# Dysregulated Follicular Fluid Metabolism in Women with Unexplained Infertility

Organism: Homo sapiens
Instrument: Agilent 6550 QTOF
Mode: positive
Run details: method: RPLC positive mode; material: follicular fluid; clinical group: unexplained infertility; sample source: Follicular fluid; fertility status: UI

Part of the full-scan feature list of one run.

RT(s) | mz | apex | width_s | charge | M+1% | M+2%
331 | 196.168 | 4.2e3 | 18 | - | - | -
331 | 102.046 | 3.8e3 | 22 | - | - | -
331 | 186.184 | 3.7e3 | 25 | - | - | -
331 | 230.072 | 3.5e3 | 15 | - | - | -
331 | 399.209 | 2.0e3 | 14 | - | - | -
331 | 507.249 | 1.9e3 | 19 | - | - | -
335 | 309.225 | 7.7e3 | 14 | - | - | -
335 | 501.350 | 7.0e3 | 18 | - | - | -
335 | 467.231 | 5.3e3 | 14 | - | - | -
335 | 424.303 | 3.7e3 | 14 | - | - | -
335 | 144.056 | 3.2e3 | 18 | - | - | -
335 | 329.003 | 3.0e3 | 25 | - | - | -
335 | 131.048 | 2.6e3 | 40 | - | - | -
335 | 309.129 | 2.3e3 | 14 | - | - | -
335 | 174.131 | 2.3e3 | 14 | - | - | -
335 | 241.179 | 1.8e3 | 40 | - | - | -
335 | 308.761 | 1.5e3 | 112 | - | - | -
339 | 312.215 | 1.4e4 | 37 | - | - | -
339 | 191.084 | 9.1e3 | 33 | - | - | -
339 | 165.126 | 6.5e3 | 65 | - | - | -
339 | 499.335 | 6.5e3 | 15 | - | - | -
339 | 237.111 | 6.4e3 | 24 | - | - | -
339 | 303.194 | 6.2e3 | 33 | - | - | -
339 | 250.085 | 6.1e3 | 21 | - | - | -
339 | 175.111 | 6.0e3 | 73 | - | - | -
339 | 183.137 | 5.3e3 | 52 | - | - | -
339 | 222.149 | 5.0e3 | 25 | - | - | -
339 | 173.095 | 4.5e3 | 65 | - | - | -
339 | 253.143 | 4.5e3 | 59 | - | - | -
339 | 472.271 | 4.0e3 | 15 | - | - | -
339 | 333.166 | 4.0e3 | 22 | - | - | -
339 | 217.121 | 3.8e3 | 75 | - | - | -
339 | 192.138 | 3.7e3 | 56 | - | - | -
339 | 265.180 | 3.5e3 | 35 | - | - | -
339 | 232.074 | 3.4e3 | 21 | - | - | -
339 | 157.064 | 2.8e3 | 18 | - | - | -
339 | 464.189 | 2.7e3 | 22 | - | - | -
339 | 199.168 | 2.5e3 | 56 | - | - | -
339 | 428.253 | 1.8e3 | 34 | - | - | -
342 | 356.240 | 1.4e4 | 22 | 1 | 23 | -
342 | 197.095 | 1.2e4 | 26 | - | - | -
342 | 389.256 | 1.2e4 | 14 | - | - | -
342 | 209.116 | 9.1e3 | 76 | 1 | 15 | -
342 | 360.235 | 8.4e3 | 24 | - | - | -
342 | 219.173 | 8.4e3 | 26 | 1 | 24 | -
342 | 483.304 | 7.3e3 | 14 | - | - | -
342 | 339.234 | 7.0e3 | 14 | - | - | -
342 | 167.142 | 5.1e3 | 72 | - | - | -
342 | 223.167 | 4.9e3 | 114 | - | - | -
342 | 375.198 | 4.4e3 | 14 | - | - | -
342 | 142.122 | 4.2e3 | 18 | - | - | -
342 | 255.121 | 4.1e3 | 40 | - | - | -
342 | 216.137 | 4.0e3 | 18 | - | - | -
342 | 203.106 | 3.6e3 | 60 | - | - | -
342 | 207.099 | 3.2e3 | 18 | - | - | -
342 | 263.162 | 3.1e3 | 137 | - | - | -
342 | 183.173 | 2.3e3 | 29 | - | - | -
342 | 267.169 | 1.9e3 | 41 | - | - | -
342 | 185.152 | 1.6e3 | 29 | - | - | -
342 | 127.099 | 1.6e3 | 14 | - | - | -
342 | 304.201 | 1.5e3 | 18 | - | - | -
346 | 376.099 | 1.4e4 | 18 | - | - | -
346 | 177.088 | 1.2e4 | 22 | - | - | -
346 | 359.203 | 1.2e4 | 18 | - | - | -
346 | 331.041 | 9.9e3 | 25 | - | - | -
346 | 338.231 | 8.9e3 | 18 | - | - | -
346 | 127.038 | 8.6e3 | 40 | - | - | -
346 | 283.150 | 6.2e3 | 22 | - | - | -
346 | 180.102 | 5.5e3 | 14 | - | - | -
346 | 391.193 | 5.3e3 | 18 | - | - | -
346 | 353.023 | 5.2e3 | 21 | - | - | -
346 | 386.241 | 4.3e3 | 18 | - | - | -
346 | 249.148 | 3.0e3 | 21 | - | - | -
346 | 489.314 | 3.0e3 | 15 | - | - | -
346 | 490.242 | 2.6e3 | 22 | - | - | -
346 | 317.170 | 2.4e3 | 14 | - | - | -
346 | 326.228 | 2.0e3 | 14 | - | - | -
346 | 165.163 | 1.7e3 | 32 | - | - | -
346 | 349.232 | 1.6e3 | 21 | - | - | -
346 | 337.202 | 1.5e3 | 35 | - | - | -
350 | 369.246 | 1.2e4 | 11 | 1 | 32 | -
350 | 285.000 | 7.7e3 | 25 | - | - | -
350 | 179.142 | 7.3e3 | 70 | - | - | -
350 | 402.271 | 5.3e3 | 21 | - | - | -
350 | 386.272 | 5.2e3 | 18 | - | - | -
350 | 150.091 | 5.0e3 | 15 | - | - | -
350 | 149.107 | 4.5e3 | 18 | - | - | -
350 | 128.142 | 3.2e3 | 40 | - | - | -
350 | 383.227 | 2.8e3 | 14 | - | - | -
350 | 190.123 | 2.2e3 | 14 | - | - | -
353 | 330.224 | 1.3e4 | 15 | - | - | -
353 | 505.408 | 3.4e3 | 24 | - | - | -
353 | 547.455 | 2.8e3 | 18 | - | - | -
353 | 661.464 | 2.4e3 | 14 | - | - | -
353 | 328.207 | 1.6e3 | 18 | - | - | -
357 | 395.231 | 1.1e4 | 21 | 2 | 41 | -
357 | 491.254 | 1.1e4 | 24 | 1 | 36 | -
357 | 297.075 | 1.1e4 | 18 | - | - | -
357 | 533.403 | 7.4e3 | 14 | - | - | -
357 | 405.243 | 4.1e3 | 15 | - | - | -
357 | 825.431 | 2.5e3 | 15 | - | - | -
357 | 359.252 | 2.5e3 | 35 | - | - | -
357 | 513.238 | 2.0e3 | 14 | - | - | -
357 | 401.246 | 1.8e3 | 14 | - | - | -
360 | 367.266 | 9.7e3 | 17 | - | - | -
360 | 582.856 | 9.5e3 | 21 | 2 | 80 | -
360 | 275.174 | 9.2e3 | 24 | 1 | 21 | -
360 | 414.213 | 8.5e3 | 24 | - | - | -
360 | 140.106 | 8.5e3 | 15 | - | - | -
360 | 293.185 | 7.6e3 | 25 | - | - | -
360 | 302.188 | 6.3e3 | 28 | - | - | -
360 | 449.346 | 6.0e3 | 28 | - | - | -
360 | 293.108 | 3.8e3 | 17 | - | - | -
360 | 796.565 | 3.2e3 | 17 | - | - | -
360 | 375.242 | 3.1e3 | 35 | - | - | -
360 | 460.211 | 2.5e3 | 14 | - | - | -
360 | 207.606 | 2.2e3 | 21 | - | - | -
360 | 348.264 | 2.1e3 | 21 | - | - | -
364 | 235.132 | 1.4e4 | 28 | 1 | 15 | -
364 | 194.154 | 6.0e3 | 14 | - | - | -
364 | 412.288 | 4.7e3 | 14 | - | - | -
364 | 181.158 | 3.8e3 | 73 | - | - | -
364 | 461.345 | 3.3e3 | 21 | - | - | -
364 | 654.342 | 2.6e3 | 13 | - | - | -
364 | 433.313 | 2.6e3 | 21 | - | - | -
364 | 362.758 | 2.4e3 | 18 | - | - | -
367 | 328.246 | 1.5e4 | 28 | - | - | -
367 | 142.158 | 1.4e4 | 18 | - | - | -
367 | 157.169 | 1.3e4 | 10 | - | - | -
367 | 543.034 | 1.3e4 | 18 | 1 | 26 | 59
367 | 413.272 | 9.3e3 | 14 | 1 | 31 | -
367 | 136.112 | 8.4e3 | 38 | - | - | -
367 | 425.154 | 5.9e3 | 58 | 1 | 27 | -
367 | 430.297 | 4.0e3 | 23 | - | - | -
367 | 469.320 | 3.5e3 | 35 | - | - | -
367 | 158.096 | 3.0e3 | 17 | - | - | -
367 | 343.224 | 2.6e3 | 31 | - | - | -
367 | 413.135 | 2.0e3 | 28 | - | - | -
367 | 305.171 | 2.0e3 | 39 | - | - | -
367 | 227.199 | 1.8e3 | 17 | - | - | -
370 | 209.152 | 1.4e4 | 38 | 1 | 18 | -
370 | 448.231 | 1.3e4 | 48 | 1 | 39 | -
370 | 511.286 | 1.1e4 | 14 | - | - | -
370 | 283.116 | 8.2e3 | 48 | - | - | -
370 | 273.183 | 8.1e3 | 38 | 1 | 26 | -
370 | 635.363 | 6.7e3 | 13 | - | - | -
370 | 299.138 | 5.9e3 | 59 | - | - | -
370 | 493.269 | 5.2e3 | 24 | - | - | -
370 | 444.292 | 4.3e3 | 25 | 1 | 43 | 90
370 | 429.188 | 4.2e3 | 55 | - | - | -
370 | 227.176 | 3.3e3 | 25 | - | - | -
370 | 589.502 | 2.6e3 | 14 | - | - | -
370 | 330.157 | 1.7e3 | 28 | - | - | -
374 | 565.280 | 1.0e4 | 13 | - | - | -
374 | 228.231 | 9.8e3 | 21 | - | - | -
374 | 560.325 | 9.6e3 | 13 | - | - | -
374 | 543.298 | 8.8e3 | 13 | - | - | -
374 | 271.077 | 8.4e3 | 31 | 1 | 20 | -
374 | 443.282 | 7.2e3 | 13 | - | - | -
374 | 360.272 | 6.2e3 | 28 | - | - | -
374 | 193.158 | 5.8e3 | 63 | - | - | -
374 | 474.245 | 5.0e3 | 34 | 1 | 42 | -
374 | 301.214 | 4.8e3 | 41 | - | - | -
374 | 296.213 | 4.4e3 | 44 | - | - | -
374 | 369.180 | 3.4e3 | 24 | - | - | -
374 | 357.223 | 2.9e3 | 17 | - | - | -
374 | 261.183 | 2.9e3 | 72 | - | - | -
374 | 307.188 | 2.9e3 | 98 | - | - | -
374 | 359.138 | 1.6e3 | 14 | - | - | -
374 | 181.099 | 1.5e3 | 21 | - | - | -
377 | 661.443 | 1.4e4 | 24 | 1 | 43 | 18
377 | 325.227 | 1.2e4 | 14 | - | - | -
377 | 362.265 | 7.4e3 | 31 | 1 | 35 | -
377 | 390.273 | 7.2e3 | 27 | - | - | -
377 | 287.199 | 6.9e3 | 25 | - | - | -
377 | 182.189 | 6.8e3 | 14 | - | - | -
377 | 107.049 | 6.0e3 | 174 | - | - | -
377 | 150.127 | 5.4e3 | 31 | - | - | -
377 | 138.091 | 5.4e3 | 14 | - | - | -
377 | 237.183 | 5.4e3 | 60 | - | - | -
377 | 350.204 | 5.1e3 | 14 | - | - | -
377 | 355.221 | 4.7e3 | 31 | - | - | -
377 | 217.157 | 4.4e3 | 71 | - | - | -
377 | 195.173 | 3.9e3 | 44 | - | - | -
377 | 221.116 | 3.9e3 | 79 | - | - | -
377 | 283.187 | 3.5e3 | 86 | - | - | -
377 | 349.196 | 3.2e3 | 48 | - | - | -
377 | 422.195 | 3.1e3 | 17 | - | - | -
377 | 254.197 | 2.8e3 | 21 | - | - | -
377 | 182.154 | 2.7e3 | 46 | - | - | -
377 | 325.199 | 2.7e3 | 17 | - | - | -
377 | 225.159 | 2.6e3 | 21 | - | - | -
377 | 473.219 | 2.4e3 | 24 | - | - | -
377 | 312.210 | 2.4e3 | 21 | - | - | -
377 | 270.194 | 2.2e3 | 21 | - | - | -
377 | 247.167 | 2.2e3 | 73 | - | - | -
377 | 385.164 | 2.1e3 | 38 | - | - | -
377 | 245.188 | 1.9e3 | 21 | - | - | -
380 | 211.168 | 5.7e3 | 41 | - | - | -
380 | 350.171 | 5.7e3 | 30 | - | - | -
